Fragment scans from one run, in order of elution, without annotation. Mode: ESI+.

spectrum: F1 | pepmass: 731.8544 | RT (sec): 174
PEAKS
731.8538 / 999
437.1730 / 393
397.1709 / 300
646.3203 / 289
286.1485 / 252
226.1166 / 246
244.1277 / 229
614.1026 / 229
502.4773 / 218
646.6970 / 204
696.5681 / 204
156.0847 / 201
351.1283 / 201
133.9688 / 195
END

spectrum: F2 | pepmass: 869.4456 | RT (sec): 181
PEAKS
244.1296 / 999
331.1589 / 337
454.2071 / 246
147.0757 / 240
437.1789 / 218
826.6891 / 210
245.1313 / 205
869.4458 / 203
724.4758 / 184
658.3436 / 169
658.0348 / 166
753.0680 / 166
584.2764 / 164
674.0049 / 164
END

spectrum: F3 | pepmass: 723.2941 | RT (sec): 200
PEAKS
362.1508 / 999
363.1544 / 268
344.1389 / 126
120.0833 / 55
261.1019 / 54
364.1500 / 45
END

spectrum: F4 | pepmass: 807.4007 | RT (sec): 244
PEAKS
286.1742 / 999
287.1769 / 343
562.3303 / 228
229.1559 / 219
183.1489 / 191
613.2658 / 165
643.3753 / 154
310.1419 / 145
429.8806 / 141
205.0944 / 139
256.1245 / 139
477.2408 / 137
496.7457 / 137
805.3451 / 135
END

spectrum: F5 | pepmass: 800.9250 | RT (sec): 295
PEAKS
229.1552 / 999
486.2383 / 151
248.0482 / 125
751.3677 / 123
337.1529 / 113
410.2403 / 112
511.2452 / 112
682.3246 / 112
275.1233 / 108
614.6158 / 108
197.1346 / 106
640.0220 / 106
400.2283 / 104
339.1671 / 102
END

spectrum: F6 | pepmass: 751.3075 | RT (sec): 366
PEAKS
437.1926 / 999
438.1957 / 319
439.2004 / 166
136.0770 / 124
440.2021 / 118
430.3170 / 112
437.2976 / 112
492.0773 / 107
199.9970 / 105
266.1170 / 104
542.3301 / 104
207.9775 / 102
337.2325 / 101
158.9011 / 97
END

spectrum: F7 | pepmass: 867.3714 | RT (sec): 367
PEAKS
453.1668 / 999
454.1676 / 292
455.1693 / 124
438.1945 / 62
437.1939 / 44
204.0829 / 40
END

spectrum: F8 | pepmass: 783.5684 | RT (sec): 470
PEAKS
184.0727 / 999
146.9818 / 106
185.0774 / 100
577.5197 / 100
599.4922 / 100
723.4813 / 95
162.0541 / 80
129.0542 / 76
381.0327 / 75
681.4572 / 72
60.8915 / 71
86.0942 / 66
120.9671 / 66
260.9444 / 66
END

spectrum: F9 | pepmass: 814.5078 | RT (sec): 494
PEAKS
184.0731 / 999
757.5594 / 117
207.9962 / 111
185.0762 / 106
87.1024 / 94
168.0735 / 92
337.2623 / 89
263.0164 / 81
86.1016 / 75
208.9995 / 75
756.5553 / 74
189.1835 / 72
313.1650 / 72
203.1384 / 70
END

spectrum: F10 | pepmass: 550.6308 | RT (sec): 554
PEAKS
550.6279 / 999
298.3523 / 158
377.3978 / 148
252.8708 / 133
193.0916 / 131
90.0942 / 127
335.2137 / 127
547.4957 / 125
277.0224 / 114
137.0536 / 110
213.9894 / 108
292.1011 / 106
244.8462 / 104
447.8410 / 104
END

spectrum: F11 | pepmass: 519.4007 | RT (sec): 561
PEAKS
115.1101 / 999
383.0173 / 999
117.0903 / 915
98.9845 / 886
143.0756 / 859
386.9254 / 859
175.0351 / 830
382.3640 / 816
257.1302 / 802
193.0967 / 760
213.9191 / 760
455.1981 / 760
452.0396 / 746
355.0423 / 732
END

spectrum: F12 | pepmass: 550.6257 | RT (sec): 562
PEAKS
550.6256 / 999
377.3953 / 268
246.1166 / 170
216.9244 / 151
376.3923 / 145
140.1425 / 139
253.1550 / 137
176.0677 / 135
286.7303 / 131
327.1964 / 131
151.0960 / 127
355.1925 / 127
474.3742 / 121
265.2681 / 118
END

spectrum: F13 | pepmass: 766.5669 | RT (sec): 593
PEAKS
184.0735 / 999
709.5084 / 106
578.5317 / 103
707.4813 / 102
185.0795 / 84
146.9828 / 82
111.1169 / 73
186.0783 / 66
394.8694 / 63
274.8826 / 62
430.9242 / 58
764.5405 / 58
586.5277 / 57
117.0939 / 56
END

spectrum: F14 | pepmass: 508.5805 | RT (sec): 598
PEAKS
508.5793 / 999
311.2999 / 154
371.1577 / 154
242.2743 / 138
305.0742 / 136
176.0970 / 132
492.5411 / 132
159.0090 / 128
261.0953 / 126
494.5461 / 124
101.0823 / 122
490.5578 / 118
329.2496 / 116
278.1550 / 112
END

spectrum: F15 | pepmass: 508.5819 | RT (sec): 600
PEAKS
508.5833 / 999
133.1031 / 146
193.0947 / 133
239.0275 / 127
182.0880 / 122
159.0645 / 118
195.1081 / 118
177.0323 / 113
432.2669 / 111
107.9712 / 109
331.1791 / 109
376.2060 / 109
492.5419 / 109
408.7804 / 107
END

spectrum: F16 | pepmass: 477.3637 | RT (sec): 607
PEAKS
90.9775 / 999
184.8862 / 743
182.1895 / 606
341.2125 / 572
177.1615 / 512
134.0171 / 487
134.9993 / 478
256.2769 / 452
198.9919 / 444
372.2365 / 444
106.0708 / 418
216.0529 / 418
343.2277 / 418
200.2023 / 410
END

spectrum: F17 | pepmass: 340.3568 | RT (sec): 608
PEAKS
340.3549 / 999
88.0774 / 271
296.1499 / 211
107.0845 / 186
184.8852 / 159
84.0571 / 141
138.8206 / 130
296.3320 / 125
296.2956 / 123
100.1131 / 116
159.0765 / 114
242.1068 / 114
187.0947 / 112
279.1249 / 112
END

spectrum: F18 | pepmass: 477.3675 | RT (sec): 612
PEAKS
184.8887 / 999
86.0611 / 878
148.0646 / 616
239.1349 / 588
102.0902 / 551
134.9995 / 532
171.0193 / 504
207.1732 / 504
256.2613 / 504
265.1035 / 486
307.1056 / 486
323.3752 / 486
475.3452 / 486
238.0663 / 467
END

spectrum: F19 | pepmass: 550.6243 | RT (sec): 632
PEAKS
550.6268 / 999
497.2719 / 318
251.0431 / 134
363.1711 / 123
441.2156 / 94
475.2935 / 90
498.2759 / 85
96.9774 / 82
121.0084 / 76
142.9391 / 72
364.1750 / 72
298.3420 / 70
212.2359 / 67
268.3003 / 67
END

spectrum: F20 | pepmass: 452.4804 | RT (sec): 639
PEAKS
452.4787 / 999
228.2353 / 202
408.4451 / 157
202.0937 / 128
66.0064 / 117
284.2913 / 115
190.0206 / 114
90.9811 / 110
196.8660 / 108
229.2326 / 105
326.1396 / 103
151.1079 / 101
316.1580 / 101
152.9610 / 99
END

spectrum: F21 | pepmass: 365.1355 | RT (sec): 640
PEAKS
282.3168 / 999
90.9793 / 711
172.1621 / 701
154.0745 / 596
162.9993 / 596
128.9524 / 586
237.1099 / 586
308.3395 / 528
232.0710 / 509
226.9604 / 500
162.0565 / 490
184.8934 / 480
212.1060 / 480
216.0237 / 480
END

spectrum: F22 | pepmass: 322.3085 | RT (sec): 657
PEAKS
322.3119 / 999
110.0585 / 209
98.0612 / 157
208.1640 / 150
294.2178 / 150
185.0638 / 148
214.1113 / 145
222.1822 / 145
223.0007 / 145
97.0501 / 143
197.1064 / 143
223.1195 / 143
194.1453 / 141
213.1131 / 139
END

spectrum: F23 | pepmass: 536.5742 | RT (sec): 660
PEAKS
536.5767 / 999
282.2786 / 616
284.2854 / 262
135.0039 / 254
300.3064 / 203
283.2808 / 172
281.3007 / 168
299.3083 / 164
162.0522 / 156
254.2475 / 154
282.3218 / 145
176.0652 / 141
340.1632 / 137
107.9627 / 131
END

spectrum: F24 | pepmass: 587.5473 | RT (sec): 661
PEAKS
587.5484 / 999
90.9840 / 129
348.0662 / 125
341.1177 / 114
314.1654 / 103
133.0113 / 100
283.2611 / 100
189.0143 / 98
337.0947 / 97
310.2980 / 92
162.9945 / 89
199.1690 / 84
295.3105 / 80
175.0988 / 78
END

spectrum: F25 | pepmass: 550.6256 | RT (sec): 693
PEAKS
550.6232 / 999
282.3102 / 126
494.5585 / 123
324.8803 / 114
298.3331 / 102
134.9996 / 96
218.9164 / 96
98.9171 / 95
270.3160 / 95
135.1167 / 93
90.9810 / 90
163.0013 / 90
318.1649 / 90
326.9223 / 90
END

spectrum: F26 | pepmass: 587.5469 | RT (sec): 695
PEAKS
587.5461 / 999
190.0205 / 195
218.9194 / 191
107.9686 / 146
376.9794 / 146
200.9599 / 144
312.8475 / 144
328.1744 / 142
341.2079 / 140
418.2494 / 136
439.3485 / 136
231.1815 / 130
132.9932 / 127
189.0134 / 125
END

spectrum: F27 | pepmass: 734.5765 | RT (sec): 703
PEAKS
184.0733 / 999
226.9500 / 221
342.8736 / 189
547.1887 / 135
217.0711 / 131
329.2460 / 129
732.5625 / 129
134.9994 / 123
732.6072 / 121
663.5590 / 119
340.9558 / 115
186.0767 / 113
298.9939 / 113
518.2581 / 109
END

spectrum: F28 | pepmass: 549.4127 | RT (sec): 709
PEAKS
305.1400 / 999
549.4092 / 652
282.3223 / 559
271.1879 / 545
125.1347 / 482
195.1357 / 468
101.0743 / 453
392.6526 / 446
80.9499 / 439
184.8829 / 439
193.0150 / 439
164.9800 / 432
403.2683 / 432
379.2887 / 411
END

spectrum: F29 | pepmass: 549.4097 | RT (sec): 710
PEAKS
549.4103 / 999
195.0185 / 427
271.1833 / 409
80.9497 / 386
217.8622 / 345
156.1441 / 340
155.1439 / 322
494.5761 / 322
90.9837 / 318
298.3387 / 313
306.1458 / 295
258.1161 / 286
282.3275 / 286
291.3127 / 286
END

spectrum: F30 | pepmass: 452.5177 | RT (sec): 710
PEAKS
452.5139 / 999
106.0666 / 133
193.0498 / 98
233.1197 / 94
110.0046 / 92
307.1291 / 92
194.1229 / 91
256.8307 / 91
134.9984 / 89
242.2768 / 89
144.1333 / 88
229.0824 / 88
393.2624 / 86
415.2551 / 83
END

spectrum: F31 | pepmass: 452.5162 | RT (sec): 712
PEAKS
452.5152 / 999
90.9773 / 140
149.1303 / 140
134.0213 / 136
82.9435 / 130
209.1285 / 130
282.2740 / 123
133.0292 / 121
176.0649 / 119
377.8798 / 119
147.0114 / 117
120.9866 / 106
352.4326 / 104
93.0711 / 102
END

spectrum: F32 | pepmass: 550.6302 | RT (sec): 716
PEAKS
550.6283 / 999
216.9204 / 167
346.9032 / 118
208.8981 / 116
175.0465 / 105
90.9892 / 95
327.2625 / 93
347.1143 / 91
150.9744 / 90
218.9198 / 90
353.1737 / 90
162.9997 / 89
226.9547 / 89
231.0585 / 89
END

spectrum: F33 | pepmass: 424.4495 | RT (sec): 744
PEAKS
424.4498 / 999
200.1995 / 292
228.2292 / 199
162.9997 / 133
87.9784 / 131
152.9909 / 120
312.3179 / 115
200.0844 / 113
202.9005 / 111
213.0159 / 111
216.0005 / 111
256.2614 / 111
168.9866 / 109
201.2023 / 109
END

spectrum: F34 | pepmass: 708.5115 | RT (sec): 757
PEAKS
607.3891 / 999
663.4491 / 848
495.2654 / 585
551.3278 / 569
608.3989 / 348
664.4531 / 335
552.3203 / 314
663.5533 / 154
553.3297 / 122
221.9215 / 116
226.9558 / 116
609.4014 / 116
496.2647 / 113
543.4003 / 109
END

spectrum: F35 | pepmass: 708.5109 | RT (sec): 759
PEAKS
607.3928 / 999
551.3286 / 937
663.4556 / 748
495.2654 / 506
664.4567 / 407
608.3965 / 401
552.3312 / 396
609.3965 / 236
496.2693 / 120
665.4534 / 95
553.3338 / 89
708.5200 / 86
439.1967 / 86
554.3309 / 77
END

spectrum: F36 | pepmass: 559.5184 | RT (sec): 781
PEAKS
559.5195 / 999
226.9504 / 286
158.9638 / 256
216.9227 / 185
124.0899 / 182
218.9209 / 161
196.0091 / 157
191.9889 / 150
189.0065 / 145
206.8933 / 145
242.9315 / 145
90.9781 / 141
417.3624 / 141
162.0444 / 138
END

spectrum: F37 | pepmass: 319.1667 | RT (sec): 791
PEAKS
319.1666 / 999
213.1143 / 481
237.1117 / 280
238.1133 / 261
184.8922 / 157
107.0603 / 156
261.1089 / 148
278.1383 / 136
279.1512 / 135
236.1071 / 132
211.1004 / 115
214.1189 / 114
160.0892 / 108
106.0671 / 96
END

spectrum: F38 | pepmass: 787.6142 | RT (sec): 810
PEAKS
184.0740 / 999
605.5502 / 472
353.2921 / 186
380.2491 / 172
719.4122 / 157
606.5526 / 150
86.0997 / 136
610.1827 / 136
405.1824 / 134
574.3673 / 134
450.1954 / 132
378.9942 / 127
229.0677 / 125
185.0771 / 120
END

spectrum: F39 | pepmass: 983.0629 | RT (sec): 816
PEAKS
922.0054 / 999
129.1039 / 218
943.9816 / 180
852.1516 / 174
923.0162 / 158
791.7501 / 145
908.5789 / 138
703.6115 / 131
120.0790 / 129
359.1604 / 129
168.0427 / 125
807.4160 / 125
243.0269 / 122
837.8095 / 122
END

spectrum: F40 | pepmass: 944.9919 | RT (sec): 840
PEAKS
631.8250 / 999
758.7628 / 968
599.7000 / 893
701.6769 / 832
365.1371 / 817
495.8109 / 817
736.7263 / 817
764.7980 / 787
636.1947 / 756
737.6601 / 756
776.7797 / 726
810.5135 / 711
681.7163 / 696
694.7276 / 651
END

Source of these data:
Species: Homo sapiens
Acquired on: maXis
Sample: method: C18 reversed-phase, positive ESI, maXis qTOF; material: sputum
Project: Cross Sectional CF Sputum Samples
Repository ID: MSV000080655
